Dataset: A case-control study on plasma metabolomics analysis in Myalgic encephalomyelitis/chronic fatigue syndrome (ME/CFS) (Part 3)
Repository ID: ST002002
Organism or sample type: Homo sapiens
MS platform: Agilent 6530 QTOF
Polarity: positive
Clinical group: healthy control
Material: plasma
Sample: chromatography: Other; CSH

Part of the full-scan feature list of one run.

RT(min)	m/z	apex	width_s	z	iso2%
1.82	222.117	2.5e3	4	-	-
1.83	548.369	6.1e3	4	1	-
1.83	338.092	4.0e3	7	-	-
1.83	214.092	3.0e3	4	-	-
1.83	135.082	5.6e3	48	-	-
1.83	242.119	4.5e3	4	-	-
1.83	228.206	4.2e3	9	-	-
1.83	352.249	2.3e3	6	-	-
1.84	532.337	6.3e3	4	1	-
1.84	532.897	3.7e3	4	-	-
1.84	205.189	3.3e3	32	-	-
1.84	506.361	2.5e3	5	-	-
1.84	168.116	2.3e3	5	-	-
1.85	599.243	9.9e3	4	1	38
1.85	695.155	5.2e3	8	-	-
1.85	162.115	3.4e3	14	-	-
1.85	224.128	2.3e3	3	-	-
1.86	616.313	4.8e3	5	-	-
1.86	693.179	3.5e3	3	-	-
1.86	554.323	2.4e3	3	-	-
1.87	402.354	4.2e3	4	-	-
1.88	255.231	4.1e3	7	-	-
1.88	214.192	3.5e3	25	-	-
1.88	635.219	2.6e3	4	-	-
1.88	276.194	2.5e3	3	-	-
1.89	125.096	8.1e3	32	-	-
1.89	214.093	3.0e3	3	-	-
1.90	301.143	7.5e3	16	-	-
1.90	240.227	2.9e3	12	-	-
1.90	237.171	2.9e3	5	-	-
1.91	139.122	4.8e3	6	-	-
1.91	348.306	2.9e3	4	-	-
1.91	924.026	2.8e3	4	-	-
1.92	508.373	9.0e3	4	1	-
1.93	351.308	3.0e3	6	-	-
1.93	302.143	2.6e3	17	-	-
1.94	351.302	2.7e3	5	-	-
1.95	165.113	5.1e3	45	-	-
1.95	120.092	2.9e3	9	-	-
1.95	218.122	2.8e3	6	-	-
1.95	140.078	2.8e3	5	-	-
1.96	338.089	3.3e3	3	-	-
1.96	228.205	2.6e3	3	-	-
1.97	350.303	8.3e3	9	-	-
1.97	336.320	5.5e3	2	1	-
1.97	139.118	4.1e3	4	-	-
1.97	380.275	3.8e3	5	-	-
1.97	153.133	2.5e3	2	-	-
1.97	217.108	2.4e3	9	-	-
1.97	380.328	2.3e3	3	-	-
1.97	136.067	3.7e3	15	-	-
1.97	189.057	2.5e3	3	-	-
1.97	281.251	2.3e3	4	-	-
1.98	303.307	5.4e3	26	-	-
1.98	270.021	2.5e3	19	-	-
2.02	272.257	4.2e3	10	-	-
2.02	228.207	3.3e3	3	-	-
2.03	154.119	2.3e3	7	-	-
2.04	250.988	6.1e3	22	-	-
2.05	167.098	2.7e3	2	-	-
2.05	391.282	2.5e3	16	-	-
2.06	301.144	6.2e3	14	-	-
2.06	352.317	5.2e3	7	-	-
2.06	351.308	3.1e3	3	-	-
2.06	566.943	2.6e3	9	-	-
2.06	352.106	2.6e3	6	-	-
2.06	214.194	2.6e3	8	-	-
2.07	258.099	5.5e3	35	-	-
2.07	526.388	3.4e3	3	-	-
2.07	302.147	3.3e3	8	-	-
2.07	224.127	2.6e3	5	-	-
2.07	228.108	3.6e3	13	-	-
2.09	139.122	4.7e3	8	-	-
2.10	138.124	3.9e3	13	-	-
2.11	237.174	3.1e3	8	-	-
2.11	239.151	2.9e3	4	-	-
2.12	255.231	4.5e3	6	-	-
2.12	544.369	3.1e3	3	1	-
2.12	283.259	3.0e3	4	-	-
2.12	127.081	2.6e3	3	-	-
2.12	350.301	9.1e3	9	-	-
2.12	167.102	2.4e3	7	-	-
2.13	566.950	3.0e3	3	-	-
2.14	283.261	4.5e3	36	-	-
2.14	162.116	3.7e3	14	-	-
2.14	391.283	2.5e3	5	-	-
2.15	255.233	5.7e3	10	-	-
2.15	228.209	2.5e3	5	-	-
2.15	173.082	2.5e3	4	-	-
2.15	222.115	2.4e3	14	-	-
2.16	367.267	2.8e3	23	-	-
2.16	224.130	2.5e3	3	-	-
2.17	122.067	1.2e4	6	-	-
2.17	270.023	2.8e3	6	-	-
2.17	197.176	2.4e3	5	-	-
2.18	379.237	3.8e3	2	-	-
2.18	520.884	2.7e3	10	1	-
2.18	144.113	2.5e3	8	-	-
2.19	253.234	4.0e3	8	-	-
2.19	352.106	2.5e3	5	-	-
2.20	350.305	8.7e3	3	-	-
2.20	239.153	2.7e3	3	-	-
2.21	331.282	4.7e3	21	-	-
2.21	242.122	4.5e3	12	-	-
2.22	205.188	2.5e3	4	-	-
2.22	302.146	2.9e3	14	-	-
2.23	151.097	4.9e3	17	-	-
2.23	272.263	3.6e3	17	-	-
2.23	614.270	3.3e3	2	-	-
2.24	138.126	4.9e3	7	-	-
2.24	228.105	4.2e3	19	-	-
2.24	136.071	2.7e3	8	-	-
2.24	631.331	2.4e3	6	-	-
2.25	430.387	2.4e3	15	-	-
2.25	711.186	2.4e3	4	1	-
2.26	583.424	7.9e3	2	-	-
2.26	838.632	6.6e3	4	1	23
2.26	990.209	5.8e3	4	1	-
2.26	532.901	5.5e3	29	-	-
2.26	1048.734	5.5e3	2	-	-
2.26	350.255	4.7e3	3	-	-
2.26	604.312	4.1e3	4	1	43
2.26	496.339	3.9e3	6	-	-
2.26	214.090	3.7e3	13	-	-
2.26	552.365	3.5e3	2	-	-
2.26	506.363	2.9e3	2	-	-
2.26	1174.593	2.6e3	2	-	-
2.26	739.300	2.4e3	3	2	-
2.27	630.330	7.1e3	6	-	-
2.27	707.197	5.8e3	5	1	102
2.27	1026.186	4.1e3	4	1	92
2.27	566.943	3.4e3	13	-	-
2.27	224.133	2.7e3	6	-	-
2.27	152.051	2.7e3	5	-	-
2.27	662.271	2.5e3	3	-	-
2.27	520.888	3.6e3	8	-	-
2.27	176.138	2.9e3	4	-	-
2.27	167.106	2.4e3	2	-	-
2.28	992.204	3.1e3	4	-	-
2.29	214.193	3.1e3	20	-	-
2.30	613.259	1.2e4	6	1	41
2.30	240.227	3.5e3	12	-	-
2.30	146.154	2.7e3	30	-	-
2.31	649.238	3.4e3	6	1	-
2.31	120.092	2.6e3	8	-	-
2.32	253.239	5.9e3	11	1	-
2.32	162.117	3.4e3	8	-	-
2.32	352.249	2.9e3	5	-	-
2.32	219.204	2.5e3	8	-	-
2.32	482.324	6.8e3	4	1	-
2.32	250.987	6.1e3	19	-	-
2.33	246.241	3.4e3	9	-	-
2.34	386.267	5.8e3	3	-	-
2.34	125.987	3.2e3	11	-	-
2.34	302.145	2.5e3	10	-	-
2.35	387.277	7.8e3	3	-	-
2.35	140.079	3.4e3	6	-	-
2.36	367.270	2.9e3	10	-	-
2.36	196.134	2.5e3	12	-	-
2.37	650.438	4.0e3	6	1	-
2.37	125.096	7.2e3	12	-	-
2.37	394.351	6.5e3	3	-	-
2.37	438.376	5.7e3	4	1	-
2.37	239.152	3.4e3	9	-	-
2.37	240.228	3.3e3	6	-	-
2.39	350.309	1.1e4	3	-	-
2.39	390.286	2.8e3	3	-	-
2.40	275.276	6.0e3	108	-	-
2.40	300.290	5.6e3	4	-	-
2.41	272.259	4.5e3	3	-	-
2.41	380.280	3.9e3	25	-	-
2.41	228.206	3.6e3	7	-	-
2.41	550.388	3.3e3	3	-	-
2.42	424.264	3.8e3	4	-	-
2.43	350.304	8.8e3	4	-	-
2.44	139.122	4.8e3	10	-	-
2.45	130.103	2.9e3	5	-	-
2.45	533.906	2.3e3	12	-	-
2.46	242.123	4.8e3	12	-	-
2.47	428.372	7.1e3	4	1	-
2.47	276.198	3.1e3	35	-	-
2.47	390.287	2.4e3	5	-	-
2.48	287.235	4.7e3	3	-	-
2.48	151.096	4.6e3	27	-	-
2.48	240.225	3.4e3	12	-	-
2.49	269.232	4.0e3	5	-	-
2.49	214.088	3.3e3	10	-	-
2.50	253.236	5.9e3	12	-	-
2.50	520.885	3.3e3	9	-	-
2.50	146.979	3.1e3	6	-	-
2.50	239.147	2.9e3	13	-	-
2.50	353.267	2.7e3	2	-	-
2.50	218.121	2.6e3	8	-	-
2.51	272.266	3.9e3	2	-	-
2.51	348.306	3.4e3	10	-	-
2.51	146.155	2.5e3	8	-	-
2.52	385.377	7.8e3	5	1	-
2.52	214.094	4.3e3	7	-	-
2.52	283.260	4.0e3	14	-	-
2.53	303.307	5.8e3	54	-	-
